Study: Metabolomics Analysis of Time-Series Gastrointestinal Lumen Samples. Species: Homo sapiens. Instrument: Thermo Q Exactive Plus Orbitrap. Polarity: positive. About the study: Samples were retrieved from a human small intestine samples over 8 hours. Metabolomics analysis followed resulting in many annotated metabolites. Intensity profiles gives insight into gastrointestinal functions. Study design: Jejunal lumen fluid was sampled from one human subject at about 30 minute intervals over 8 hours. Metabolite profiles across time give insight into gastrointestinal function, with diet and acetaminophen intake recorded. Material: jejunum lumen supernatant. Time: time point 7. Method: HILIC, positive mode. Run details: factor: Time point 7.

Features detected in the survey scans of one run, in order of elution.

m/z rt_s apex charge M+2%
278.160 62 7.9e5 - -
291.196 62 5.9e5 - -
326.233 62 5.5e5 - -
380.117 62 4.5e5 - -
354.265 62 3.7e5 - -
237.186 62 3.3e5 - -
366.374 62 2.9e5 - -
320.317 62 2.5e5 - -
213.149 62 2.4e5 - -
340.359 62 2.4e5 - -
675.678 62 2.1e6 1 -
350.327 62 1.9e6 1 -
256.228 62 1.2e6 1 -
272.223 62 1.0e6 - -
248.150 62 8.1e5 - -
275.259 62 7.3e5 - -
459.416 62 6.9e5 - -
171.102 62 4.6e5 - -
333.301 62 4.5e5 - -
230.175 62 4.0e5 - -
214.036 62 3.4e5 - -
84.584 62 3.1e5 - -
258.207 62 3.0e5 - -
195.138 62 2.9e5 - -
223.170 62 2.6e5 - -
300.160 62 2.4e5 - -
141.091 62 1.9e5 - -
95.086 63 2.4e6 1 -
170.154 63 1.9e6 1 -
181.159 63 1.8e6 - -
211.170 63 1.5e6 1 -
193.159 63 1.5e6 1 -
81.070 63 1.5e6 - -
417.369 63 1.4e6 1 -
368.316 63 1.3e6 - -
723.662 63 1.2e6 - -
192.151 63 1.1e6 - -
242.176 63 1.1e6 - -
107.086 63 1.0e6 - -
91.054 63 1.0e6 - -
114.092 63 9.9e5 - -
227.165 63 9.9e5 1 -
109.101 63 9.4e5 - -
214.180 63 9.3e5 - -
370.296 63 8.4e5 - -
128.107 63 8.0e5 - -
175.149 63 7.8e5 - -
149.133 63 7.2e5 - -
79.054 63 7.0e5 - -
93.070 63 6.9e5 - -
123.117 63 6.5e5 - -
199.193 63 6.5e5 - -
278.270 63 6.4e5 - -
444.380 63 6.3e5 - -
131.086 63 6.2e5 - -
121.101 63 5.6e5 - -
245.175 63 5.6e5 - -
261.243 63 5.4e5 - -
147.117 63 5.4e5 - -
97.065 63 5.4e5 - -
227.178 63 4.8e5 - -
111.081 63 4.7e5 - -
107.844 63 4.6e5 - -
105.070 63 4.2e5 - -
61.046 63 3.9e5 - -
126.092 63 3.9e5 - -
240.196 63 3.6e5 - -
224.165 63 3.5e5 - -
285.218 63 3.5e5 - -
340.322 63 3.3e5 - -
430.364 63 3.3e5 - -
156.139 63 3.2e5 - -
386.327 63 3.1e5 - -
149.096 63 3.0e5 - -
184.170 63 3.0e5 - -
250.179 63 2.9e5 - -
350.306 63 2.9e5 - -
107.846 63 2.8e5 - -
119.086 63 2.7e5 - -
180.175 63 2.5e5 - -
67.055 63 2.5e5 - -
133.101 63 2.5e5 - -
61.047 63 2.5e5 - -
145.101 63 2.3e5 - -
83.049 63 2.2e5 - -
236.201 63 2.1e5 - -
312.327 63 2.0e5 - -
86.060 63 2.0e5 - -
117.070 63 2.0e5 - -
98.073 63 1.9e5 - -
107.070 63 1.4e6 - -
310.311 63 7.1e5 - -
249.206 63 5.1e5 - -
89.060 63 4.8e5 - -
142.123 63 3.9e5 - -
394.353 63 2.9e5 - -
153.128 63 2.7e5 - -
322.296 63 2.5e5 - -
123.081 63 2.5e5 - -
429.370 63 2.5e5 - -
432.297 63 2.4e5 - -
183.138 63 2.4e5 - -
83.086 63 2.1e5 - -
61.805 63 2.0e5 - -
424.284 63 2.0e5 - -
141.128 63 2.0e5 - -
200.165 63 2.4e6 1 -
216.160 63 1.5e6 - -
336.312 63 1.1e6 - -
414.322 63 1.0e6 - -
399.395 63 9.7e5 1 -
192.139 63 7.7e5 - -
477.354 63 6.6e5 1 -
135.117 63 5.4e5 - -
181.123 63 5.4e5 - -
284.296 63 5.3e5 - -
212.165 63 4.0e5 - -
233.212 63 3.5e5 - -
180.139 63 3.4e5 - -
163.112 63 3.4e5 - -
214.029 63 3.1e5 - -
167.107 63 3.0e5 - -
250.238 63 2.1e5 - -
269.209 63 2.0e5 - -
352.322 64 1.4e6 1 -
239.128 64 9.1e5 - -
163.076 64 8.7e5 - -
256.264 64 7.5e5 - -
397.379 64 4.2e5 - -
323.222 64 4.0e5 - -
219.196 64 3.9e5 - -
305.212 64 3.8e5 - -
202.144 64 3.0e5 - -
288.254 64 2.5e5 - -
135.081 64 2.4e5 - -
235.191 64 2.1e5 - -
212.201 64 2.1e5 - -
125.096 64 2.0e5 - -
170.118 64 1.5e6 - -
172.134 64 1.3e6 - -
332.280 64 1.2e6 1 -
352.307 64 1.1e6 - -
368.280 64 8.6e5 1 -
458.349 64 8.0e5 1 -
188.128 64 6.0e5 - -
360.312 64 5.7e5 - -
191.180 64 5.7e5 - -
153.091 64 4.4e5 - -
293.196 64 4.1e5 - -
217.108 64 3.7e5 - -
310.223 64 3.7e5 - -
326.306 64 3.5e5 - -
214.144 64 3.4e5 - -
306.192 64 3.2e5 - -
284.186 64 3.2e5 - -
335.280 64 3.0e5 - -
280.249 64 2.6e5 - -
296.207 64 2.3e5 - -
155.107 64 2.2e5 - -
334.223 64 2.1e5 - -
60.045 65 9.2e5 - -
288.197 65 8.8e5 - -
101.060 65 7.9e5 - -
352.286 65 4.1e5 - -
274.144 65 3.6e5 - -
279.181 65 2.8e5 - -
280.213 65 2.3e5 - -
354.101 65 2.3e6 1 -
235.155 65 1.2e6 - -
376.307 65 9.9e5 1 -
415.390 65 9.9e5 1 -
298.275 65 8.0e5 1 -
343.333 65 5.7e5 - -
221.139 65 5.2e5 - -
252.181 65 4.8e5 - -
238.166 65 3.3e5 - -
280.264 65 3.3e5 - -
295.228 65 3.1e5 - -
376.083 65 2.2e5 - -
336.327 66 1.3e6 1 -
422.375 66 9.4e5 - -
502.375 66 5.3e5 - -
217.163 66 4.5e5 - -
200.201 66 4.3e5 - -
225.149 66 3.6e5 - -
356.280 66 2.2e5 - -
88.112 66 8.5e5 - -
304.191 66 3.5e5 - -
285.254 66 2.1e5 - -
370.332 66 1.9e5 - -
224.186 67 1.5e6 1 -
256.228 67 1.2e6 1 37
131.107 67 7.6e5 - -
180.102 67 6.5e5 - -
252.218 67 5.6e5 - -
124.087 67 4.8e5 - -
301.286 67 3.8e5 - -
225.197 67 3.6e5 - -
186.186 67 2.3e5 - -
242.212 67 6.4e5 1 -
172.170 67 4.4e5 - -
149.060 67 4.3e5 - -
240.181 67 3.0e5 - -
211.097 67 2.4e5 - -
546.401 67 2.3e5 - -
263.082 67 2.1e5 - -
287.270 67 2.1e5 - -
73.065 68 5.5e5 - -
243.207 68 5.1e5 - -
180.160 68 4.5e5 - -
249.170 68 3.0e5 - -
254.212 68 2.3e5 - -
266.197 68 2.0e5 - -
289.249 68 1.9e5 - -
74.097 68 2.3e6 - -
250.178 68 1.2e6 - -
211.170 68 1.0e6 - -
193.159 68 7.7e5 1 -
95.086 68 5.7e5 - -
175.149 68 4.6e5 - -
240.196 68 3.9e5 - -
460.270 68 2.9e5 1 -
229.192 69 7.0e5 - -
211.134 69 3.0e5 - -
118.065 69 2.3e6 - -
259.239 69 2.2e6 1 -
171.149 69 2.2e6 1 -
102.128 69 1.4e6 - -
369.028 69 7.0e5 - -
432.239 69 5.9e5 1 -
102.092 69 4.2e5 - -
404.208 69 4.1e5 - -
236.162 69 3.3e5 - -
149.118 69 3.2e5 - -
197.154 69 2.7e5 - -
179.144 69 2.6e5 - -
387.181 69 2.4e5 - -
208.155 69 2.2e5 - -
183.102 70 8.0e5 1 -
246.170 70 4.4e5 - -
191.128 70 4.0e5 - -
218.139 70 3.5e5 - -
215.175 70 2.3e5 - -
60.045 70 7.9e5 - -
263.222 70 2.9e5 - -
222.147 70 2.8e5 - -
197.166 70 1.9e5 - -
245.223 70 2.0e6 1 -
183.138 70 3.7e5 - -
336.239 70 2.8e5 - -
212.165 70 2.5e5 - -
165.128 70 2.2e5 - -
201.160 71 1.0e6 1 -
372.348 71 9.9e5 1 -
309.228 71 6.2e5 - -
417.406 71 4.0e5 - -
113.024 71 3.7e5 - -
326.254 71 3.5e5 - -
274.202 71 2.4e5 - -
152.107 71 2.0e5 - -
142.123 71 2.0e5 - -
229.144 71 2.0e5 - -
214.962 71 1.9e5 - -
74.097 72 2.0e6 - -
283.096 72 7.7e5 - -
210.007 72 6.6e5 - -
260.021 72 4.1e5 - -
169.123 72 2.9e5 - -
130.050 72 2.6e5 - -
236.944 72 2.5e5 - -
296.244 72 2.5e5 - -
207.124 72 2.3e5 - -
169.134 72 2.0e5 - -
227.165 72 1.0e6 1 -
231.207 72 8.1e5 - -
290.233 72 4.7e5 - -
209.154 72 4.1e5 - -
224.150 72 3.9e5 - -
471.380 73 1.4e6 1 -
88.112 73 8.3e5 - -
516.438 73 4.2e5 1 -
188.128 73 3.5e5 - -
198.149 73 3.2e5 - -
242.176 73 3.2e5 - -
152.128 73 8.2e5 - -
89.060 73 5.5e5 - -
196.119 73 4.9e5 - -
363.263 73 4.5e5 - -
73.065 73 4.5e5 - -
216.196 73 2.6e5 - -
179.092 73 2.5e5 - -
85.318 73 2.2e5 - -
232.191 73 9.9e5 - -
111.092 73 9.7e5 1 -
214.144 73 3.5e5 - -
149.060 73 3.5e5 - -
277.249 73 2.7e5 - -
155.107 74 1.6e6 1 -
240.145 74 6.4e5 - -
194.116 74 5.8e5 - -
223.118 74 3.8e5 - -
173.118 74 3.6e5 - -
179.128 74 2.5e5 - -
119.086 74 2.1e5 - -
74.097 74 2.3e6 - -
94.065 74 8.1e5 - -
437.375 74 3.1e5 1 -
443.349 74 2.6e5 1 -
196.155 74 2.1e5 - -
207.102 75 5.9e5 - -
284.171 75 2.6e5 - -
77.039 76 1.7e6 1 -
80.050 76 8.4e5 - -
214.148 76 5.8e5 1 -
95.086 76 1.3e6 1 -
144.982 76 9.3e5 - -
203.176 76 6.1e5 - -
368.117 76 4.9e5 - -
103.006 76 3.9e5 - -
141.091 76 3.7e5 - -
237.170 76 3.3e5 - -
108.081 76 2.6e5 - -
299.234 76 2.3e5 - -
210.171 77 1.1e6 1 -
117.091 77 4.9e5 - -
215.126 77 3.2e5 - -
436.255 77 3.1e5 - -
415.317 77 2.6e5 1 -
464.286 77 2.4e5 - -
238.202 77 1.4e6 1 -
146.118 77 2.2e5 - -
261.254 78 6.9e5 - -
383.007 78 1.4e6 1 -
165.113 78 4.4e5 - -
316.285 78 3.4e5 1 -
361.343 78 2.2e5 - -
303.051 78 1.9e5 - -
88.112 79 9.3e5 - -
209.139 79 5.0e5 - -
144.102 79 3.3e5 - -
226.165 79 2.1e5 - -
81.070 80 2.4e5 - -
272.223 80 2.5e6 1 -
186.149 80 3.0e5 - -
96.045 81 2.3e6 1 -
254.212 81 1.0e6 1 -
60.045 81 8.7e5 - -
317.281 81 6.4e5 1 -
197.081 81 6.2e5 - -
202.181 81 3.5e5 - -
226.054 81 2.1e5 - -
305.244 81 2.0e5 - -
74.097 81 2.0e6 - -
77.039 81 1.7e6 1 -
214.032 81 5.8e5 1 -
268.176 81 2.1e5 - -
381.312 81 2.1e5 - -
303.265 82 3.9e5 - -
293.081 82 1.3e6 1 -
258.207 82 1.2e6 1 -
338.139 82 9.9e5 - -
240.196 82 6.1e5 - -
315.063 82 3.4e5 - -
273.218 82 2.3e5 - -
118.065 83 2.3e6 - -
168.066 83 1.4e6 1 -
270.005 83 9.4e5 - -
282.076 83 3.1e5 - -
110.060 83 6.2e5 - -
223.155 83 2.1e5 - -
188.165 84 4.9e5 - -
74.097 84 2.4e6 - -
374.128 84 3.8e5 - -
180.175 85 9.4e5 - -
61.047 85 7.3e5 - -
208.170 85 6.5e5 - -
487.375 85 5.0e5 - -
61.047 85 4.2e5 - -
245.176 85 4.0e5 - -
163.148 85 3.8e5 - -
181.159 85 3.1e5 - -
209.154 85 2.4e5 - -
72.311 85 2.1e5 - -
385.023 85 2.0e5 - -
275.234 85 4.0e5 - -
227.164 85 2.7e5 - -
214.150 86 5.0e5 - -
508.059 86 3.6e5 - -
322.167 86 7.9e5 1 -
370.096 86 5.2e5 1 -
397.023 86 3.6e5 - -
294.136 86 2.9e5 - -
321.171 86 2.7e5 - -
428.102 86 2.4e5 - -
525.085 86 2.0e5 - -
290.139 86 1.9e5 - -
84.081 86 2.1e5 - -
391.187 87 3.8e5 - -
116.017 87 6.5e5 - -
438.359 87 4.1e5 - -
